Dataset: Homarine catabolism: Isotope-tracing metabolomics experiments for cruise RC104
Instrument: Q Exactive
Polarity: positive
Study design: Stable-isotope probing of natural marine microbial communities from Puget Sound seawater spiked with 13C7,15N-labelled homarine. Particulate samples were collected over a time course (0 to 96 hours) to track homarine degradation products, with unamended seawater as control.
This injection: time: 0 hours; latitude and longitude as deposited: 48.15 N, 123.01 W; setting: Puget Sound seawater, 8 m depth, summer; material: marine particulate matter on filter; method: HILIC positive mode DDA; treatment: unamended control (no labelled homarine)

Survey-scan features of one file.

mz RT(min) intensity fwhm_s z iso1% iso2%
99.0920 2.51 1.3e4 125 - - -
122.0064 2.53 3.4e4 50 - - -
234.1334 2.53 2.6e4 31 - - -
303.2387 2.53 2.4e4 39 - - -
120.9724 2.53 2.4e4 38 - - -
233.9146 2.53 9.9e3 66 - - -
168.0688 2.53 8.4e3 115 - - -
202.9178 2.53 8.0e3 13 - - -
157.0971 2.53 8.0e3 9 - - -
216.0664 2.53 7.6e3 10 - - -
279.1911 2.56 1.6e4 16 - - -
256.0587 2.56 1.0e4 159 - - -
140.0211 2.56 8.3e3 25 - - -
167.1066 2.56 7.8e3 14 - - -
151.0115 2.56 7.2e3 24 - - -
110.0715 2.58 1.2e4 78 - - -
274.0566 2.58 9.9e3 26 - - -
316.2340 2.58 9.6e3 15 - - -
84.0813 2.58 8.1e3 66 - - -
106.0654 2.58 7.9e3 47 - - -
147.0803 2.58 7.2e3 9 - - -
301.2231 2.61 2.3e4 28 - - -
113.0711 2.61 1.2e4 23 - - -
226.2104 2.61 7.9e3 14 - - -
265.1519 2.63 1.2e4 28 - - -
212.0326 2.63 1.0e4 159 - - -
207.0589 2.63 9.4e3 44 - - -
94.5471 2.65 1.5e4 39 - - -
210.1334 2.65 1.5e4 46 - - -
212.0739 2.68 6.8e3 23 - - -
79.0218 2.71 8.5e3 29 - - -
231.9289 2.71 7.3e3 80 - - -
89.0714 2.73 3.2e4 32 - - -
175.0964 2.73 2.4e4 44 - - -
168.9459 2.73 1.1e4 112 - - -
207.1491 2.73 8.4e3 26 - - -
140.1069 2.73 7.5e3 148 - - -
226.9363 2.75 7.0e3 16 - - -
84.0579 2.77 2.3e4 13 - - -
148.0344 2.80 7.5e3 32 - - -
400.2437 2.85 9.5e3 248 - - -
160.9013 2.87 6.6e3 43 - - -
230.1609 2.90 4.2e4 29 - - -
84.0578 2.90 2.9e4 6 - - -
190.0497 2.90 7.7e3 185 - - -
78.9562 2.92 1.8e4 161 - - -
140.0817 2.92 6.5e3 28 - - -
84.0578 2.99 2.4e4 6 - - -
234.9176 2.99 8.0e3 50 - - -
207.0851 3.02 1.0e4 28 - - -
97.0400 3.05 2.8e4 34 - - -
148.0966 3.07 8.7e3 19 - - -
216.0662 3.09 6.7e3 37 - - -
101.0600 3.12 1.2e4 34 - - -
217.1069 3.12 6.8e3 58 - - -
237.1958 3.14 7.0e3 22 - - -
166.0611 3.17 9.5e3 30 - - -
268.1469 3.19 8.5e3 46 - - -
148.0965 3.22 7.5e3 15 - - -
530.3907 3.22 6.9e3 32 - - -
227.1540 3.27 6.8e3 175 - - -
84.0579 3.32 2.8e4 31 - - -
191.1389 3.32 7.0e3 25 - - -
88.0591 3.34 1.9e4 27 - - -
153.1021 3.34 1.0e4 49 - - -
128.0819 3.39 1.6e4 28 - - -
132.1131 3.39 7.4e3 16 - - -
134.0811 3.44 6.7e3 34 - - -
155.0338 3.49 1.2e4 30 - - -
246.0363 3.49 8.4e3 31 - - -
216.0663 3.49 7.0e3 30 - - -
132.0556 3.51 9.4e3 156 - - -
311.1961 3.51 7.5e3 59 - - -
142.0974 3.54 4.2e4 28 - - -
475.2968 3.54 8.7e3 228 - - -
213.0943 3.54 7.6e3 18 - - -
279.0448 3.54 7.3e3 25 - - -
244.1905 3.56 6.7e3 46 - - -
82.0657 3.61 3.6e4 41 - - -
213.0938 3.66 6.6e3 10 - - -
111.0555 3.69 2.1e4 39 - - -
233.1494 3.69 9.7e3 49 - - -
93.0218 3.74 8.3e3 280 - - -
84.0579 3.76 2.6e4 28 - - -
179.1622 3.76 1.4e4 234 - - -
121.0887 3.76 7.6e3 74 - - -
303.2024 3.76 7.1e3 19 - - -
141.0657 3.76 6.6e3 37 - - -
290.2071 3.78 3.5e4 34 - - -
233.1858 3.78 1.4e4 27 - - -
270.1544 3.78 8.8e3 38 - - -
223.1175 3.81 1.8e4 24 - - -
83.0494 3.81 1.1e4 12 - - -
418.3099 3.81 1.0e4 42 - - -
128.1070 3.81 7.5e3 179 - - -
386.2280 3.81 6.6e3 49 - - -
354.2383 3.83 6.7e3 49 - - -
138.0661 3.86 1.1e4 149 - - -
160.9013 3.86 7.9e3 28 - - -
198.1276 3.88 1.9e4 292 - - -
205.1069 3.88 1.0e4 28 - - -
486.3169 3.88 9.5e3 125 - - -
400.8870 3.91 1.1e4 150 - - -
316.1876 3.91 9.4e3 150 - - -
179.0636 3.91 7.9e3 288 - - -
296.0453 3.98 7.2e3 121 - - -
331.2223 3.98 6.6e3 25 - - -
417.3067 4.01 3.8e4 34 - - -
275.1962 4.01 2.5e4 30 - - -
334.3100 4.01 7.5e3 109 - - -
113.0711 4.01 7.1e3 126 - - -
80.9484 4.01 6.9e3 87 - - -
430.3018 4.01 6.8e3 25 - - -
96.0641 4.01 6.7e3 65 - - -
212.1279 4.03 4.3e4 40 - - -
454.2907 4.03 8.8e3 40 - - -
221.0953 4.06 6.6e3 34 - - -
189.1232 4.08 2.4e4 49 - - -
294.2060 4.08 6.7e3 168 - - -
176.0916 4.11 2.2e4 24 - - -
156.9541 4.11 8.8e3 24 - - -
228.1229 4.13 2.3e4 47 - - -
118.1228 4.13 9.0e3 53 - - -
174.1123 4.18 4.1e4 34 - - -
291.1910 4.18 8.6e3 53 - - -
219.1337 4.23 1.6e4 58 - - -
246.0540 4.25 8.5e3 25 - - -
213.0938 4.25 7.5e3 13 - - -
206.0670 4.28 7.0e3 34 - - -
84.0579 4.30 2.8e4 19 - - -
107.0606 4.30 1.4e4 298 - - -
129.0658 4.30 6.6e3 40 - - -
127.0325 4.35 1.9e4 31 - - -
260.1602 4.35 1.0e4 92 - - -
217.1069 4.35 7.0e3 166 - - -
202.2164 4.38 1.0e4 46 - - -
140.0817 4.38 7.6e3 31 - - -
356.2174 4.40 7.5e3 37 - - -
84.0578 4.43 3.1e4 6 - - -
102.0665 4.43 8.2e3 13 - - -
104.1073 4.43 7.7e3 114 - - -
272.2580 4.43 6.6e3 98 - - -
83.0560 4.45 1.5e4 49 - - -
83.0657 4.50 1.5e4 47 - - -
216.0662 4.52 7.6e3 120 - - -
144.1382 4.55 3.7e4 29 - - -
367.3315 4.55 8.8e3 189 - - -
276.1074 4.55 7.9e3 34 - - -
213.0942 4.55 7.5e3 15 - - -
209.1018 4.57 4.5e4 32 1 11 -
154.0531 4.57 2.9e4 25 - - -
226.1282 4.60 2.5e4 34 - - -
254.1596 4.60 7.6e3 31 - - -
115.0868 4.65 2.5e4 32 - - -
129.1386 4.65 8.9e3 75 - - -
137.0684 4.65 6.9e3 28 - - -
147.9592 4.67 1.1e4 291 - - -
708.5106 4.67 9.2e3 79 - - -
396.3943 4.67 7.4e3 156 - - -
273.1441 4.70 7.4e3 53 - - -
226.1072 4.70 6.8e3 73 - - -
216.1228 4.72 1.7e4 70 - - -
274.1758 4.72 7.7e3 87 - - -
99.0557 4.75 3.1e4 37 - - -
355.3678 4.75 1.1e4 229 - - -
159.0876 4.77 1.5e4 22 - - -
213.0942 4.77 7.0e3 21 - - -
198.1124 4.79 1.6e4 73 - - -
146.0811 4.82 2.2e4 41 - - -
112.0620 4.82 1.8e4 21 - - -
260.1506 4.82 1.7e4 26 - - -
228.2320 4.82 1.6e4 163 - - -
215.0891 4.82 1.5e4 48 - - -
199.1885 4.82 8.1e3 54 - - -
256.2632 4.84 1.9e4 280 - - -
216.0963 4.84 1.2e4 45 - - -
213.1596 4.84 7.6e3 114 - - -
264.1591 4.84 6.6e3 66 - - -
172.1524 4.87 1.3e4 105 - - -
212.0739 4.87 8.1e3 186 - - -
181.1626 4.87 8.1e3 258 - - -
199.1803 4.89 1.4e4 166 - - -
269.1008 4.89 8.2e3 45 - - -
284.2944 4.89 6.8e3 160 - - -
170.1538 4.89 6.7e3 114 - - -
341.2067 4.92 2.5e4 51 - - -
174.1851 4.92 1.1e4 63 - - -
278.2111 4.92 8.9e3 302 - - -
120.1020 4.92 8.3e3 26 - - -
392.2871 4.94 1.2e4 86 - - -
217.1585 4.94 9.0e3 151 - - -
258.1697 4.94 8.9e3 38 - - -
275.1751 4.97 9.4e3 313 - - -
404.2750 4.99 1.1e4 41 - - -
304.2478 4.99 7.5e3 263 - - -
142.0861 5.01 2.0e4 39 - - -
215.0866 5.01 8.7e3 197 - - -
143.0814 5.04 7.5e3 48 - - -
160.0967 5.06 1.7e4 59 - - -
436.3417 5.06 1.3e4 305 - - -
